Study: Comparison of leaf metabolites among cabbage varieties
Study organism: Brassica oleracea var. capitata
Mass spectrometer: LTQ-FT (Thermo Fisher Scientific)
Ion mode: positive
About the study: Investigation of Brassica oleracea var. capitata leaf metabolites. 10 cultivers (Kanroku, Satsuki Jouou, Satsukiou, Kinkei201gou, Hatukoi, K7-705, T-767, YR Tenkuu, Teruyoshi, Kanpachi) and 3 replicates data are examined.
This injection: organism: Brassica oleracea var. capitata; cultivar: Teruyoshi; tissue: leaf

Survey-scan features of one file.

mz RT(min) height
379.046 46.41 8.8e3
397.383 46.44 1.5e4
1119.652 46.44 1.4e4
609.315 46.44 8.0e3
309.997 46.48 2.6e4
1133.742 46.48 2.0e4
235.185 46.48 1.1e4
1141.578 46.48 5.9e3
382.029 46.51 2.7e4
338.341 46.51 1.2e4
1102.617 46.51 1.2e4
540.603 46.51 8.0e3
519.139 46.51 7.7e3
1125.760 46.54 8.4e3
608.265 46.54 6.9e3
327.271 46.57 2.6e4
376.051 46.60 6.4e3
266.232 46.63 2.2e4
756.539 46.63 1.1e4
640.286 46.63 8.0e3
1123.797 46.67 6.4e3
612.289 46.70 1.3e4
628.168 46.70 6.8e3
377.032 46.73 1.9e4
1121.731 46.73 1.3e4
810.455 46.73 1.0e4
495.102 46.73 6.6e3
1118.791 46.73 4.6e3
610.343 46.73 4.3e3
266.232 46.76 2.3e4
327.271 46.76 2.3e4
345.281 46.76 1.4e4
253.086 46.76 1.1e4
1132.739 46.79 2.8e4
715.454 46.79 2.2e4
338.341 46.82 1.1e4
703.214 46.82 8.4e3
376.051 46.82 7.3e3
723.460 46.85 1.3e4
811.903 46.85 7.8e3
